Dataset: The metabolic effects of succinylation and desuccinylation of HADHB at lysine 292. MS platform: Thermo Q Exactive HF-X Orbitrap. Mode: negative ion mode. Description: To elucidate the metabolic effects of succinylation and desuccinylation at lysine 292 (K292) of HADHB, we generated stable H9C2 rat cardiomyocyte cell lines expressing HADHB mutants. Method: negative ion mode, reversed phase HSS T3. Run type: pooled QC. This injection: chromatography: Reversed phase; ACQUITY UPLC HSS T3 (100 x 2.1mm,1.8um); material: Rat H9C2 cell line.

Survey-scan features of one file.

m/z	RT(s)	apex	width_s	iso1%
297.0470	343	3.9e7	4	26
223.0276	343	3.0e7	4	-
315.0569	343	7.9e6	4	26
351.0339	343	6.8e6	4	24
166.0504	344	6.9e6	5	-
251.1279	344	1.6e7	7	14
315.1797	346	6.4e6	6	19
197.1181	347	2.1e7	5	13
193.0863	347	8.1e6	5	-
243.1604	349	1.9e7	4	13
197.0201	350	2.4e7	5	8
241.1440	351	8.7e6	5	11
143.1067	353	3.1e7	5	-
270.2074	353	1.1e7	4	-
285.2067	353	1.0e7	10	17
239.0593	353	1.6e9	5	18
223.0276	353	9.7e8	4	16
275.0365	353	2.3e7	5	-
299.0800	353	1.3e7	5	20
241.0396	353	1.1e7	5	-
226.0241	353	1.0e7	4	-
277.0333	353	1.0e7	5	-
91.0213	353	8.8e6	4	-
313.0794	353	6.7e6	3	-
163.0750	355	2.5e7	4	12
206.1172	355	1.5e7	4	-
87.0078	355	9.9e6	52	-
89.0235	356	3.5e7	8	-
761.5789	356	1.1e7	24	49
253.1438	356	3.6e7	3	15
209.1539	356	2.4e7	3	14
818.5957	356	7.3e6	16	-
411.3057	359	1.1e9	5	34
823.6222	359	4.9e8	3	70
447.2791	359	1.4e8	4	38
471.3249	359	6.9e7	5	42
509.2842	359	2.9e7	5	39
91.5127	359	1.8e7	3	-
845.5971	359	1.7e7	4	75
410.3003	359	1.5e7	6	-
822.6079	359	1.2e7	4	-
91.6244	359	1.2e7	3	-
102.8248	359	8.4e6	5	-
474.2995	359	7.4e6	4	38
859.5983	359	7.0e6	4	86
116.9276	359	1.1e8	88	-
325.2011	359	1.6e7	4	21
117.9276	359	1.2e7	100	-
161.0595	361	1.6e7	4	-
146.0363	361	6.8e6	5	-
556.4200	362	9.9e6	3	44
493.3096	362	8.1e6	5	-
144.1099	362	1.2e9	4	8
143.1067	362	1.0e8	4	-
225.1486	362	1.5e7	4	-
204.1318	362	8.2e6	4	-
226.1128	363	9.9e6	6	12
213.1491	366	8.4e6	8	15
177.0916	368	2.4e7	5	10
293.1750	368	3.4e7	4	20
236.1049	368	8.5e6	4	-
167.1064	369	1.6e7	4	11
257.1756	369	1.0e7	5	20
155.1066	370	1.3e7	5	13
489.2127	371	1.3e7	5	26
221.1021	371	3.6e7	4	13
281.1247	371	1.2e7	4	20
299.0257	374	1.2e7	5	28
259.0968	374	9.8e6	5	19
247.1327	377	8.7e6	5	14
194.0817	377	7.5e6	5	13
395.3107	377	3.3e7	4	43
455.3322	377	9.8e6	4	-
87.0440	379	6.9e6	8	-
211.1326	381	2.4e8	4	14
239.1287	381	5.4e7	6	15
167.1435	381	3.0e7	5	12
195.1382	381	2.5e7	6	12
154.0626	381	1.6e7	5	-
489.2129	381	1.5e7	6	28
251.1280	381	1.3e7	6	15
819.5898	381	9.2e6	27	-
762.5869	381	7.9e6	31	-
526.3167	382	1.6e7	5	28
599.3169	383	1.1e7	43	-
227.1641	383	7.4e6	8	16
436.3366	383	7.3e6	7	-
160.1409	383	5.7e8	6	9
157.1221	383	3.9e8	5	10
473.2178	384	8.2e7	6	31
524.2990	384	1.8e7	35	-
761.5788	384	1.7e7	31	-
299.0260	384	1.6e7	6	26
574.3485	384	7.3e6	4	38
498.2634	385	3.6e7	8	28
293.1752	385	3.5e7	6	19
449.1738	385	1.1e7	6	27
359.0482	385	7.7e6	5	30
265.1441	385	6.7e6	7	16
313.2368	386	1.6e7	9	23
480.3104	386	9.5e6	31	-
844.6073	386	7.6e6	28	52
600.3260	386	6.9e6	10	29
818.5958	387	1.7e7	28	-
790.5583	387	9.1e6	29	47
544.3064	387	7.7e6	7	30
522.2841	388	1.4e7	40	-
249.1488	388	1.0e7	6	19
291.1241	389	1.3e8	5	18
371.0639	389	1.6e7	8	38
87.0438	389	1.0e7	7	7
302.2335	391	3.4e7	6	17
89.0234	391	2.6e7	3	-
450.2640	391	1.6e7	9	24
278.1877	391	8.2e6	5	17
552.3282	392	3.8e7	6	31
478.2939	392	1.0e7	7	31
395.3105	395	1.4e8	4	41
455.3321	395	4.7e7	5	46
791.6238	395	1.5e7	3	78
394.3043	395	8.9e6	5	-
431.2851	395	6.7e6	4	-
500.2755	396	1.2e8	7	29
524.2743	396	8.5e7	5	27
277.1799	396	1.4e7	4	-
476.2791	397	1.1e7	10	26
235.1340	397	7.8e6	4	13
436.3358	398	8.8e8	6	46
873.6765	398	6.5e7	4	-
874.6889	398	5.8e7	4	48
435.3311	398	2.5e7	5	-
472.3149	398	1.8e7	6	-
536.2639	398	1.8e7	5	56
499.3333	398	1.3e7	5	37
473.3193	398	9.5e6	6	-
109.0828	398	6.8e6	5	-
315.2537	398	6.7e6	7	27
171.1376	399	1.1e8	6	11
578.3446	399	9.6e6	7	31
602.3443	399	7.0e6	7	25
432.3117	399	6.5e6	6	-
91.0208	400	4.5e7	5	3
297.0471	400	2.3e7	6	24
93.0001	400	1.7e7	4	-
349.0550	400	6.7e6	5	22
313.0791	401	1.4e8	5	-
314.0776	401	3.6e7	6	-
134.8935	401	2.7e7	22	12
315.0743	401	2.0e7	6	22
485.2814	401	1.7e7	43	35
548.3641	401	8.0e6	7	47
84.0081	401	7.3e6	22	-
526.2939	403	4.8e7	8	31
255.2320	404	2.8e7	6	17
271.2282	406	4.7e7	7	19
367.2115	406	3.2e7	4	21
584.5307	406	1.4e7	5	-
583.5305	406	1.1e7	4	-
585.5406	406	1.0e7	5	26
388.1534	407	1.5e7	5	27
309.1527	407	1.0e7	4	20
502.2940	407	7.8e6	11	-
452.2762	407	3.9e7	4	22
554.3470	409	2.6e7	5	29
319.1546	409	2.4e7	4	20
295.2280	409	1.1e7	5	22
480.3073	409	7.1e6	6	-
277.1794	410	9.1e7	4	18
221.1533	410	2.1e8	4	15
248.1659	410	8.3e6	4	25
187.1665	412	2.6e8	5	13
269.2112	412	5.6e7	7	17
223.0275	412	1.9e7	10	17
185.1542	412	1.9e7	12	-
186.1596	412	7.8e6	4	-
528.3094	412	7.6e6	6	30
84.0081	413	1.0e7	9	-
239.0585	413	8.7e6	9	18
307.1896	413	7.0e6	4	-
233.1534	413	1.8e8	4	17
619.2861	413	6.6e6	12	32
478.2941	414	4.4e7	8	25
293.2127	414	9.8e6	6	18
580.3582	415	1.0e7	5	38
283.2646	416	2.4e8	7	20
373.0439	416	7.1e7	4	30
433.0642	416	7.2e6	3	35
295.1219	417	3.7e7	3	21
89.0235	417	1.4e7	7	-
279.0913	417	7.1e6	3	25
106.0398	418	1.4e7	3	-
473.2808	418	9.5e6	24	-
436.2843	419	8.9e7	6	22
297.2424	419	3.7e7	6	18
306.2211	419	2.0e7	4	18
84.0082	419	1.5e7	9	4
438.2968	419	8.4e6	6	27
265.1472	419	1.1e8	6	13
297.1516	419	5.8e7	8	17
146.9959	419	2.1e7	7	5
748.5271	419	1.7e7	6	41
722.5138	419	1.1e7	6	-
746.5088	419	9.1e6	5	64
750.5429	419	8.9e6	21	48
774.5458	419	6.5e6	5	41
134.8935	420	8.6e7	12	12
311.2948	420	2.0e7	6	26
295.2280	420	1.5e7	10	-
433.1408	421	1.1e7	4	24
159.9381	421	6.5e6	17	10
462.2997	422	2.1e7	5	26
165.0398	422	1.8e8	4	-
166.0394	422	1.6e7	4	7
167.0368	422	1.2e7	4	-
283.1368	422	8.6e6	4	18
225.0616	422	7.8e6	4	-
158.9379	423	5.5e7	17	-
149.0089	423	2.2e7	4	-
319.1944	423	7.4e6	15	18
199.1692	424	1.1e8	4	13
372.3025	424	7.3e6	6	29
311.1671	425	1.0e8	14	21
249.1488	425	2.0e7	4	-
250.1439	426	1.7e8	4	15
277.1645	427	9.3e7	4	22
337.1865	427	3.5e7	4	22
301.1648	427	8.3e6	4	23
313.1424	427	7.7e6	4	22
106.0397	427	1.1e8	3	6
107.0353	427	1.4e7	3	-
145.0505	427	7.5e6	3	-
299.2579	428	2.5e7	6	19
353.2007	430	8.0e6	13	-
379.3138	430	4.2e7	5	-
380.3191	430	2.9e7	5	29
309.1733	430	2.1e7	13	16
439.3356	430	1.0e7	5	-
440.3408	430	6.9e6	5	32
297.2424	433	3.2e7	9	19
519.2496	434	7.7e6	4	33
215.1983	434	5.5e7	4	15
250.1440	437	2.3e7	5	15
293.1778	437	2.0e7	12	17
301.2165	437	2.0e7	4	22
199.1692	437	1.3e7	5	-
325.1835	438	6.3e7	18	-
326.1872	440	1.3e7	18	-
437.2894	440	1.3e7	4	26
447.0631	440	8.4e6	8	38
413.2468	440	7.6e6	3	26
106.0397	443	7.8e7	4	6
239.0592	443	7.7e7	3	17
223.0275	443	4.4e7	4	16
165.0398	443	1.7e7	4	-
107.0353	443	9.6e6	5	-
339.1980	445	3.6e7	17	23
327.2316	445	3.0e7	3	25
271.2282	445	2.0e7	4	17
229.2140	446	1.8e8	5	15
227.2007	446	5.8e7	4	17
106.0397	446	7.7e7	3	-
145.0505	446	7.0e6	3	-
303.2318	450	1.1e8	4	22
253.2172	451	4.9e7	6	18
299.0251	451	7.3e6	15	-
389.2888	452	1.9e7	4	25
365.2442	452	9.9e6	4	27
329.2491	453	2.8e7	4	27
301.2178	453	1.4e7	5	21
429.0489	454	7.1e6	9	16
407.2485	455	7.6e6	5	33
279.2317	455	1.4e8	3	19
365.2443	458	3.1e7	4	21
241.2163	459	5.2e7	5	16
389.2888	459	2.6e7	7	22
313.2754	460	2.4e7	4	21
303.2317	461	2.0e7	5	23
107.0353	461	1.6e7	7	-
131.0351	461	1.0e7	5	-
305.2486	463	1.6e7	4	20
299.0258	463	7.1e6	8	27
267.2329	464	2.0e7	5	12
328.2313	464	7.6e6	21	-
329.2505	464	7.4e6	5	27
106.0397	465	2.0e8	4	6
145.0508	465	1.4e7	3	-
131.0351	465	9.4e6	4	7
83.0240	465	9.3e6	8	-
130.0400	465	7.6e6	4	5
351.1851	467	3.4e7	5	30
239.0592	468	6.0e7	4	19
223.0275	468	3.7e7	5	15
165.0398	468	2.1e7	5	-
313.0791	468	2.0e7	5	-
91.0207	468	6.8e6	5	-
305.2483	470	1.5e7	5	24
331.2639	471	1.1e7	5	26
365.3414	471	6.5e6	6	32
106.0397	472	1.5e8	5	6
83.0242	472	9.7e6	5	-
311.2938	472	7.6e6	5	23
131.0351	474	1.4e7	5	-
365.2440	474	1.2e7	5	25
90.0085	474	6.5e6	3	-
255.2320	475	8.5e8	5	17
585.5102	475	1.6e7	4	40
299.2578	475	1.5e7	5	23
313.2753	475	6.8e6	5	20
511.4725	476	2.9e7	5	42
281.2487	480	4.2e8	5	21
537.4869	480	8.4e6	6	36
145.0507	480	3.1e7	5	-
131.0351	480	2.6e7	5	6
563.5038	480	1.4e7	5	36
130.0400	480	1.2e7	5	-
157.0512	480	1.0e7	5	7
172.0619	480	9.4e6	6	7
133.0507	480	8.6e6	7	-
118.0397	480	8.4e6	5	-
90.0085	480	7.1e6	5	-
92.0242	480	6.8e6	7	-
120.0555	480	6.7e6	6	-
239.0592	485	1.7e7	13	18
165.0398	485	1.5e7	8	-
223.0275	485	1.5e7	14	-
393.2771	485	1.3e7	4	21
417.3215	486	1.3e7	5	28
613.5437	486	7.2e6	5	36
106.0397	487	3.1e8	4	5
107.0353	487	2.5e7	5	-
145.0510	487	2.4e7	4	8
131.0351	487	1.8e7	4	-
83.0241	487	1.3e7	4	-
130.0400	487	1.1e7	3	-
157.0512	487	8.7e6	3	6
133.0507	487	7.6e6	3	-
172.0618	487	7.0e6	4	-
307.2649	488	7.8e6	6	21
255.2321	491	4.6e8	11	18
511.4708	491	1.1e7	5	36
323.2580	493	8.0e6	5	25
393.2770	496	3.3e7	5	22
342.2463	496	2.2e7	10	21
417.3215	496	1.9e7	5	25
269.2490	496	4.7e7	5	19
351.2884	496	6.7e6	5	30
341.3066	499	7.7e6	4	23
106.0397	508	8.4e7	3	5
83.0240	508	7.7e6	2	-
145.0505	508	7.0e6	3	-
313.0791	509	2.5e7	5	-
165.0398	509	2.0e7	5	-
239.0591	509	1.2e7	13	18
223.0275	509	9.5e6	15	18
91.0208	509	8.0e6	5	-
393.2770	512	1.0e7	5	24
269.2489	513	4.2e7	5	18
417.3213	513	1.8e7	5	24
295.2633	513	9.6e6	7	18
106.0397	514	7.0e7	3	6
83.0241	514	7.6e6	3	-
283.2646	520	7.0e8	8	20
567.5318	520	3.2e7	5	39
106.0397	520	2.9e7	3	6
319.2404	520	7.0e6	5	17
365.2664	524	8.0e7	2	-
309.2784	524	4.6e7	3	26
485.2814	524	3.2e7	9	34
748.5265	524	2.8e7	5	43
134.0464	524	2.5e7	2	-
509.2889	524	1.7e7	2	31
722.5138	524	1.6e7	5	47
750.5429	524	1.5e7	5	39
746.5082	524	1.3e7	5	72
774.5459	524	1.2e7	4	-
483.2740	524	1.1e7	3	-
773.5296	524	9.9e6	3	-
132.8665	524	8.0e6	4	-
134.8641	524	7.6e6	6	-
772.5254	524	7.5e6	4	-
112.9363	524	6.8e6	5	-
141.0155	525	4.3e8	3	-
480.3106	525	1.5e7	6	28
314.9790	525	1.1e7	3	-
464.3129	525	9.4e6	4	-
201.0242	525	8.8e6	3	16
766.5387	525	8.7e6	5	48
299.0052	525	8.1e6	2	-
316.9778	525	6.5e6	3	-
457.2262	525	6.5e6	3	-
232.9743	526	7.3e7	4	8
217.0023	526	4.0e7	4	6
236.9698	526	2.3e7	4	10
235.9720	526	1.3e7	4	-
325.1828	526	1.2e7	4	23
281.2487	526	1.1e7	12	20
339.1980	526	1.0e7	4	24
231.9773	526	9.6e6	4	-
459.2271	526	7.4e6	3	36
524.3009	526	6.5e6	5	21
